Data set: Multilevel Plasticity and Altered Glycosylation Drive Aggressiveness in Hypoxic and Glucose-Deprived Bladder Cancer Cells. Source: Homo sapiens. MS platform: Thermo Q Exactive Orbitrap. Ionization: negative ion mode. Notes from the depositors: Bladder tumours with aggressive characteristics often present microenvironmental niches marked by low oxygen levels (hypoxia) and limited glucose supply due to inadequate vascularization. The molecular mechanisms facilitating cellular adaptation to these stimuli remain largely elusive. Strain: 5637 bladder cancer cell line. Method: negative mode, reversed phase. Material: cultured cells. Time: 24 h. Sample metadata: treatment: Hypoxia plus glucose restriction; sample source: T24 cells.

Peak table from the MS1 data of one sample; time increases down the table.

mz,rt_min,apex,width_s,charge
794.549,15.39,3.3e5,139,-
777.551,15.39,3.1e5,76,-
830.595,15.39,1.9e5,160,-
171.874,15.39,1.7e5,238,-
155.021,15.39,1.7e5,23,-
766.515,15.39,1.4e5,57,-
909.554,15.39,1.3e5,49,-
773.538,15.39,1.2e5,17,1
256.237,15.39,1.1e5,141,-
832.609,15.39,9.0e4,160,-
911.569,15.39,8.7e4,111,-
351.253,15.39,8.1e4,16,-
168.981,15.39,7.0e4,51,-
134.890,15.39,6.1e4,12,-
117.924,15.39,5.4e4,17,-
100.945,15.39,5.0e4,8,-
379.253,15.39,4.6e4,15,-
459.328,15.39,4.5e4,12,-
601.519,15.39,4.5e4,7,-
167.877,15.41,5.4e5,241,-
113.925,15.41,2.3e5,77,-
127.025,15.41,1.9e5,30,-
833.522,15.41,1.6e5,27,1
95.975,15.41,1.5e5,112,-
118.932,15.41,9.5e4,103,-
162.866,15.41,8.9e4,147,-
867.548,15.41,7.7e4,13,-
128.035,15.41,7.2e4,214,-
716.526,15.41,6.0e4,76,-
110.975,15.41,5.9e4,15,-
163.026,15.41,4.4e4,36,-
873.552,15.41,4.3e4,8,-
128.931,15.41,4.2e4,11,-
136.026,15.44,5.2e5,277,-
113.023,15.44,7.4e4,227,-
148.025,15.44,5.8e4,24,-
195.811,15.44,5.5e4,27,-
194.856,15.44,5.5e4,19,-
217.098,15.44,5.4e4,132,-
727.531,15.46,3.0e5,220,-
747.521,15.46,2.4e5,32,-
153.868,15.46,1.2e5,19,-
279.234,15.46,1.1e5,210,-
719.490,15.46,6.7e4,32,-
837.544,15.46,6.2e4,15,-
215.010,15.46,5.7e4,149,-
150.030,15.46,4.9e4,9,-
173.082,15.46,4.1e4,11,-
802.564,15.48,2.6e5,187,-
212.835,15.50,5.1e5,4,-
108.019,15.50,3.5e5,12,-
134.046,15.50,1.9e5,5,-
225.796,15.50,1.4e5,129,-
660.827,15.52,5.4e5,4,-
206.922,15.52,4.6e5,5,-
201.850,15.52,4.4e5,7,-
161.948,15.52,4.1e5,6,-
278.821,15.52,4.0e5,5,-
236.044,15.52,3.2e5,25,-
250.146,15.52,3.1e5,19,-
135.912,15.52,2.9e5,11,-
181.899,15.52,2.2e5,12,-
157.123,15.54,5.6e5,13,-
433.871,15.54,5.3e5,4,-
532.812,15.54,5.1e5,4,-
187.839,15.54,4.9e5,5,-
601.797,15.54,4.6e5,5,-
263.878,15.54,4.6e5,8,-
558.827,15.54,4.3e5,6,-
176.843,15.54,4.1e5,11,-
539.826,15.54,3.6e5,6,-
470.841,15.54,3.3e5,6,-
182.921,15.54,3.3e5,6,-
324.881,15.54,3.1e5,8,-
223.799,15.54,2.7e5,123,-
129.091,15.54,2.5e5,9,-
422.886,15.54,2.1e5,6,-
474.860,15.54,2.1e5,11,-
496.856,15.54,1.8e5,6,-
227.202,15.54,1.7e5,11,-
102.901,15.56,5.5e5,8,-
428.868,15.56,5.2e5,8,-
100.903,15.56,5.1e5,8,-
200.920,15.56,4.8e5,5,-
138.019,15.56,4.8e5,21,-
208.948,15.56,4.4e5,6,-
158.928,15.56,3.8e5,5,-
602.794,15.56,3.6e5,6,-
115.076,15.56,3.6e5,10,-
108.935,15.56,3.4e5,8,-
318.856,15.56,3.1e5,6,-
344.902,15.56,2.7e5,9,-
669.785,15.56,2.5e5,6,-
152.035,15.56,2.1e5,11,-
221.801,15.56,2.1e5,130,-
137.035,15.56,1.8e5,21,-
241.218,15.56,1.7e5,10,-
308.827,15.56,1.7e5,9,-
358.974,15.56,1.5e5,10,-
219.176,15.58,5.5e5,10,-
191.929,15.58,3.4e5,9,-
540.823,15.58,3.4e5,8,-
204.957,15.58,3.2e5,5,-
256.921,15.58,2.7e5,9,-
100.953,15.58,2.2e5,10,-
324.909,15.58,2.1e5,8,-
204.944,15.58,1.9e5,8,-
460.840,15.58,1.9e5,5,-
205.160,15.58,1.6e5,11,-
199.170,15.58,1.4e5,9,-
156.030,15.58,1.3e5,5,-
372.989,15.58,1.3e5,8,-
256.938,15.58,1.2e5,6,-
460.805,15.60,4.0e5,8,-
376.853,15.60,3.2e5,11,-
386.843,15.60,2.9e5,22,-
316.871,15.60,2.3e5,5,-
438.857,15.60,2.0e5,9,-
444.841,15.60,1.9e5,6,-
376.887,15.60,1.8e5,10,-
464.778,15.60,1.8e5,8,-
346.842,15.60,1.2e5,10,-
254.942,15.62,3.9e5,9,-
154.982,15.62,3.5e5,8,-
184.950,15.62,3.5e5,8,-
222.864,15.62,3.0e5,8,-
322.893,15.62,1.8e5,14,-
226.946,15.62,1.4e5,11,-
519.329,15.65,5.1e5,6,-
308.942,15.65,4.4e5,8,-
138.860,15.65,4.2e5,9,-
252.904,15.65,3.7e5,11,-
263.917,15.65,3.5e5,9,-
137.917,15.65,3.3e5,10,-
308.899,15.65,3.0e5,15,-
340.837,15.65,2.9e5,23,-
547.324,15.65,2.8e5,6,-
380.914,15.65,2.5e5,9,-
291.912,15.65,1.9e5,10,-
438.823,15.65,1.7e5,5,-
139.915,15.65,1.6e5,5,-
488.847,15.65,1.4e5,5,-
159.946,15.65,1.2e5,8,-
359.899,15.65,1.2e5,9,-
328.898,15.67,5.5e5,15,-
340.921,15.67,5.3e5,13,-
162.983,15.67,4.9e5,18,-
320.934,15.67,4.7e5,10,-
212.958,15.67,4.6e5,17,-
232.764,15.67,4.3e5,8,-
190.975,15.67,4.3e5,8,-
386.883,15.67,4.0e5,13,-
278.950,15.67,3.9e5,8,-
358.889,15.67,3.7e5,8,-
270.943,15.67,3.7e5,10,-
184.963,15.67,3.5e5,17,-
234.762,15.67,3.2e5,6,-
297.839,15.67,3.1e5,16,-
448.855,15.67,2.5e5,15,-
230.767,15.67,2.3e5,5,-
346.939,15.67,2.2e5,8,-
226.981,15.67,2.1e5,15,-
290.901,15.67,2.1e5,9,-
374.933,15.67,1.5e5,5,-
370.911,15.67,1.4e5,5,-
157.011,15.67,1.3e5,8,-
183.954,15.67,1.3e5,8,-
154.959,15.67,1.2e5,17,-
208.961,15.67,1.2e5,10,-
508.834,15.67,1.2e5,10,-
240.830,15.67,1.1e5,8,-
258.953,15.67,1.1e5,13,-
194.990,15.69,3.8e5,33,-
267.922,15.69,3.7e5,14,-
326.831,15.69,3.5e5,19,-
306.938,15.69,2.8e5,17,-
352.872,15.69,2.7e5,17,-
310.922,15.69,2.6e5,10,-
224.951,15.69,2.6e5,11,-
248.913,15.69,2.5e5,18,-
249.911,15.69,2.4e5,11,-
366.912,15.69,2.3e5,11,-
317.899,15.69,2.2e5,10,-
268.954,15.69,1.7e5,11,-
406.870,15.69,1.6e5,6,-
148.949,15.69,1.5e5,17,-
294.880,15.69,1.5e5,11,-
395.843,15.69,1.4e5,13,-
141.959,15.69,1.4e5,13,-
321.873,15.69,1.4e5,13,-
232.915,15.69,1.4e5,9,-
446.863,15.69,1.4e5,5,-
330.894,15.69,1.4e5,15,-
296.841,15.69,1.2e5,15,-
350.868,15.69,1.2e5,8,-
236.942,15.69,1.2e5,8,-
352.906,15.69,1.1e5,5,-
408.909,15.69,1.1e5,6,-
218.971,15.71,5.5e5,15,-
310.858,15.71,4.5e5,19,-
185.950,15.71,4.5e5,15,-
170.833,15.71,4.0e5,10,-
176.998,15.71,3.9e5,13,-
192.994,15.71,3.3e5,15,-
146.003,15.71,2.8e5,10,-
150.933,15.71,2.5e5,20,-
270.930,15.71,2.5e5,17,-
316.802,15.71,2.4e5,11,-
168.836,15.71,2.4e5,9,-
206.918,15.71,2.3e5,14,-
178.997,15.71,2.3e5,14,-
420.860,15.71,2.2e5,11,-
284.919,15.71,2.1e5,17,-
242.935,15.71,2.1e5,17,-
368.916,15.71,1.9e5,11,-
218.983,15.71,1.8e5,14,-
188.949,15.71,1.7e5,15,-
220.988,15.71,1.7e5,20,-
173.998,15.71,1.7e5,6,-
175.920,15.71,1.7e5,15,-
229.005,15.71,1.7e5,6,-
266.953,15.71,1.6e5,11,-
242.918,15.71,1.6e5,11,-
201.994,15.71,1.5e5,6,-
288.928,15.71,1.5e5,13,-
396.873,15.71,1.5e5,15,-
172.830,15.71,1.4e5,14,-
248.888,15.71,1.4e5,10,-
408.790,15.71,1.4e5,15,-
346.891,15.71,1.4e5,10,-
200.934,15.71,1.3e5,9,-
336.894,15.71,1.3e5,20,-
165.892,15.71,1.3e5,5,-
257.955,15.71,1.2e5,13,-
228.929,15.71,9.2e4,9,-
196.944,15.73,4.3e5,15,-
236.969,15.73,4.3e5,17,-
396.839,15.73,3.9e5,15,-
170.946,15.73,3.0e5,23,-
259.934,15.73,1.6e5,10,-
178.962,15.73,1.5e5,24,-
405.865,15.73,1.4e5,13,-
266.886,15.73,1.4e5,24,-
148.984,15.73,1.3e5,33,-
268.875,15.73,1.3e5,9,-
278.944,15.73,1.2e5,14,-
142.951,15.73,1.0e5,13,-
315.805,15.73,9.3e4,8,-
149.003,15.73,9.1e4,8,-
179.002,15.75,5.2e5,11,-
161.884,15.75,3.7e5,15,-
197.852,15.75,3.3e5,14,-
140.953,15.75,3.2e5,14,-
368.845,15.75,2.6e5,17,-
202.940,15.75,2.6e5,12,-
151.002,15.75,1.9e5,10,-
199.850,15.75,1.7e5,12,-
230.883,15.75,1.7e5,20,-
176.979,15.75,1.5e5,35,-
181.917,15.75,1.3e5,10,-
227.952,15.75,1.3e5,10,-
240.924,15.75,1.3e5,13,-
264.964,15.75,1.2e5,13,-
312.855,15.75,1.2e5,10,-
318.799,15.75,1.1e5,10,-
195.855,15.77,3.2e5,14,-
206.983,15.77,2.4e5,14,-
268.920,15.77,2.4e5,15,-
192.910,15.77,2.3e5,12,-
269.937,15.77,2.1e5,14,-
234.979,15.77,2.0e5,10,-
242.876,15.77,2.0e5,17,-
219.930,15.77,1.8e5,14,-
207.966,15.77,1.7e5,9,-
367.847,15.77,1.6e5,13,-
255.948,15.77,1.5e5,12,-
312.913,15.77,1.4e5,10,-
328.886,15.77,1.4e5,8,-
198.941,15.77,1.3e5,17,-
191.955,15.77,1.2e5,13,-
163.882,15.77,1.2e5,6,-
151.904,15.77,9.8e4,9,-
397.857,15.77,9.4e4,8,-
223.963,15.79,3.5e5,26,-
246.966,15.79,3.3e5,15,-
169.969,15.79,2.2e5,39,-
370.839,15.79,1.7e5,19,-
161.876,15.79,1.2e5,13,-
252.997,15.82,2.8e5,23,-
205.916,15.82,2.6e5,30,-
178.964,15.82,2.3e5,26,-
310.839,15.82,1.6e5,24,-
236.914,15.82,1.3e5,22,-
265.896,15.82,1.2e5,14,-
413.829,15.82,1.0e5,10,-
267.900,15.84,4.4e5,21,-
335.900,15.84,3.0e5,18,-
435.823,15.84,1.6e5,18,-
295.894,15.84,1.1e5,15,-
215.880,15.84,1.1e5,13,-
302.900,15.84,1.1e5,6,-
521.776,15.84,1.1e5,26,-
395.865,15.84,1.1e5,10,-
265.878,15.84,8.6e4,6,-
369.874,15.86,2.9e5,30,-
363.894,15.86,2.7e5,18,-
139.977,15.86,2.2e5,21,-
246.943,15.86,2.0e5,14,-
424.819,15.86,1.5e5,23,-
469.799,15.86,1.3e5,14,-
281.885,15.86,1.2e5,12,-
455.810,15.86,1.1e5,9,-
92.919,15.86,9.4e4,12,-
221.905,15.88,1.7e5,17,-
247.924,15.88,1.6e5,36,-
413.842,15.88,1.1e5,16,-
151.941,15.88,1.1e5,29,-
456.771,15.88,1.0e5,12,-
178.923,15.88,9.6e4,24,-
299.895,15.88,9.2e4,17,-
277.905,15.88,9.1e4,10,-
397.870,15.90,2.5e5,39,-
263.867,15.90,1.3e5,21,-
414.757,15.90,1.1e5,55,-
153.894,15.90,9.7e4,16,-
468.792,15.90,8.2e4,5,-
145.930,15.92,3.9e5,40,-
339.841,15.92,3.0e5,27,-
367.787,15.92,2.6e5,37,-
257.883,15.92,2.5e5,31,-
392.848,15.92,1.9e5,43,-
484.763,15.92,1.7e5,31,-
357.808,15.92,1.6e5,25,-
384.827,15.92,1.5e5,37,-
271.888,15.92,1.5e5,35,-
265.916,15.92,1.5e5,27,-
395.831,15.92,1.4e5,35,-
289.855,15.92,1.2e5,19,-
207.923,15.92,1.2e5,10,-
484.715,15.92,1.1e5,23,-
434.816,15.92,1.0e5,6,-
196.972,15.92,1.0e5,29,-
203.845,15.92,8.8e4,9,-
424.785,15.94,5.2e5,38,-
396.790,15.94,3.7e5,43,-
338.833,15.94,2.9e5,25,-
276.859,15.94,2.7e5,37,-
151.896,15.94,2.7e5,58,-
284.902,15.94,2.4e5,35,-
177.941,15.94,2.1e5,46,-
295.844,15.94,2.0e5,46,-
322.864,15.94,1.6e5,33,-
135.901,15.94,1.6e5,34,-
104.920,15.94,1.3e5,40,-
285.878,15.94,1.3e5,47,-
346.842,15.94,1.2e5,34,-
380.817,15.94,1.1e5,21,-
496.788,15.94,1.1e5,35,-
207.940,15.94,1.1e5,9,-
356.844,15.94,1.1e5,37,-
183.925,15.94,1.0e5,26,-
198.903,15.94,9.9e4,34,-
463.769,15.94,9.8e4,9,-
270.823,15.94,9.5e4,9,-
366.829,15.97,2.4e5,23,-
384.839,15.97,2.0e5,31,-
197.964,15.97,1.7e5,26,-
171.904,15.97,1.2e5,63,-
512.759,15.97,1.1e5,19,-
422.790,15.97,1.0e5,45,-
347.850,15.97,9.5e4,13,-
165.902,15.97,9.2e4,17,-
413.780,15.97,9.0e4,8,-
392.835,15.97,8.8e4,17,-
412.834,15.97,8.7e4,10,-
150.921,15.97,8.5e4,31,-
221.947,15.97,8.4e4,16,-
482.813,15.97,8.4e4,6,-
223.903,15.97,8.1e4,34,-
269.907,15.99,2.1e5,36,-
244.885,15.99,1.8e5,48,-
208.931,15.99,1.8e5,43,-
393.787,15.99,1.4e5,31,-
207.941,15.99,1.3e5,30,-
155.909,15.99,1.2e5,29,-
244.914,15.99,1.2e5,39,-
142.875,15.99,1.1e5,79,-
181.897,15.99,9.5e4,13,-
498.786,16.01,4.0e5,35,-
408.812,16.01,2.2e5,46,-
440.829,16.01,1.4e5,27,-
281.876,16.01,1.3e5,30,-
158.935,16.01,1.2e5,54,-
385.754,16.01,1.1e5,18,-
273.868,16.03,3.2e5,34,-
268.825,16.03,2.7e5,35,-
515.776,16.03,2.0e5,26,-
526.749,16.03,1.5e5,33,-
211.893,16.03,1.4e5,35,-
390.796,16.03,1.2e5,25,-
